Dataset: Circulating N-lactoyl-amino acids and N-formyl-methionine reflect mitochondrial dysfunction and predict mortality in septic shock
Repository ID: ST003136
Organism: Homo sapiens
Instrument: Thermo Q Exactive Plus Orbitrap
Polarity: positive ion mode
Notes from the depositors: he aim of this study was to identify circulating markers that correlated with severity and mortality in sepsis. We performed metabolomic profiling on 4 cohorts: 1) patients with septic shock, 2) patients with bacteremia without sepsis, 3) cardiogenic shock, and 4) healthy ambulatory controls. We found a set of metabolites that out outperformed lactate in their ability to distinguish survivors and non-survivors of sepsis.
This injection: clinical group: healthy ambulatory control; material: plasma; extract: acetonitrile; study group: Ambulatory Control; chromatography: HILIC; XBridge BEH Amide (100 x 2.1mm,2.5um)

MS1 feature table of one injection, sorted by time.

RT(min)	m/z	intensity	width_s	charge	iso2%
2.76	142.061	1.2e5	11	-	-
2.76	229.068	3.6e4	11	-	-
2.76	135.044	3.5e4	31	-	-
2.78	300.217	2.3e5	21	1	-
2.78	358.258	1.8e5	27	-	-
2.78	101.107	6.2e4	11	-	-
2.78	199.108	5.9e4	15	-	-
2.78	158.081	3.7e4	15	-	-
2.80	102.055	2.1e5	11	-	-
2.80	129.102	9.0e4	11	-	-
2.80	313.089	5.2e4	14	-	-
2.80	309.007	4.9e4	5	-	-
2.82	128.082	5.3e5	9	1	-
2.82	85.028	8.9e4	12	-	-
2.82	235.119	8.7e4	13	-	-
2.82	297.094	6.0e4	14	-	-
2.82	146.081	5.9e4	11	-	-
2.82	212.103	5.2e4	13	-	-
2.82	112.039	4.7e4	14	-	-
2.84	432.310	1.5e5	35	1	-
2.84	360.274	1.3e5	24	1	-
2.84	550.290	1.2e5	15	1	-
2.84	137.046	1.0e5	12	-	-
2.84	132.987	8.3e4	15	-	-
2.84	234.085	8.2e4	9	-	-
2.84	135.997	8.0e4	15	-	-
2.84	248.168	5.5e4	19	-	-
2.84	290.230	5.2e4	20	-	-
2.86	293.147	1.0e5	22	1	-
2.86	167.073	4.4e4	10	-	-
2.86	386.124	3.9e4	39	-	-
2.88	271.165	1.1e5	30	1	-
2.88	140.082	7.6e4	18	-	-
2.88	198.062	6.7e4	11	-	-
2.88	255.977	4.7e4	21	-	-
2.90	534.316	5.5e5	16	1	-
2.90	450.321	1.9e5	34	1	-
2.90	472.303	1.8e5	19	1	-
2.90	419.061	1.7e5	21	-	-
2.90	245.186	1.5e5	20	-	-
2.90	186.112	1.0e5	26	-	-
2.90	514.340	6.0e4	25	-	-
2.90	174.055	5.9e4	21	-	-
2.90	464.129	5.4e4	21	1	-
2.90	242.001	3.6e4	21	-	-
2.90	488.277	3.3e4	19	-	-
2.92	171.149	8.5e5	10	1	-
2.92	479.228	2.3e5	24	-	-
2.92	202.047	1.5e5	20	1	-
2.92	273.094	7.8e4	11	-	-
2.92	184.097	7.7e4	18	-	-
2.92	143.081	7.0e4	25	-	-
2.92	100.039	3.7e4	64	-	-
2.92	430.161	3.4e4	24	-	-
2.92	280.025	3.3e4	16	-	-
2.99	166.072	1.1e5	11	-	-
2.99	480.232	6.9e4	21	-	-
2.99	258.185	6.5e4	12	-	-
2.99	188.054	5.2e4	9	-	-
2.99	477.212	4.6e4	23	-	-
2.99	356.243	4.1e4	26	-	-
2.99	105.030	3.8e4	15	-	-
3.01	308.085	7.6e5	12	1	2
3.01	305.085	6.4e5	11	1	-
3.01	118.086	6.0e5	50	-	-
3.01	154.061	5.7e5	12	1	-
3.01	324.059	3.9e5	11	1	7
3.01	321.059	3.1e5	12	1	6
3.01	182.081	1.1e5	20	-	-
3.01	341.156	9.3e4	9	-	-
3.01	185.092	7.2e4	12	-	-
3.01	270.095	5.8e4	15	-	-
3.01	509.125	5.7e4	11	-	-
3.01	109.065	5.4e4	18	-	-
3.01	375.098	3.8e4	22	-	-
3.01	162.058	3.2e4	25	-	-
3.03	151.061	5.5e5	11	1	-
3.03	286.103	3.8e5	12	1	-
3.03	136.062	2.0e5	14	-	-
3.03	283.103	1.9e5	11	1	-
3.03	100.112	1.5e5	98	-	-
3.03	141.139	9.7e4	11	-	-
3.03	107.049	8.5e4	20	-	-
3.03	605.236	7.5e4	20	1	-
3.03	230.102	3.4e4	17	-	-
3.05	687.226	5.1e4	11	1	-
3.07	122.081	3.7e5	36	-	-
3.07	581.239	1.7e5	24	1	-
3.07	145.076	7.4e4	16	-	-
3.07	827.149	6.0e4	20	1	-
3.07	500.178	5.4e4	20	-	-
3.07	265.116	4.6e4	40	-	-
3.07	301.118	4.6e4	32	-	-
3.07	784.295	4.5e4	17	1	-
3.07	329.063	3.8e4	9	-	-
3.07	180.074	3.4e4	10	-	-
3.07	420.064	3.2e4	17	-	-
3.09	403.087	9.2e5	20	1	3
3.09	240.003	4.8e5	21	1	-
3.09	285.100	3.1e5	7	-	-
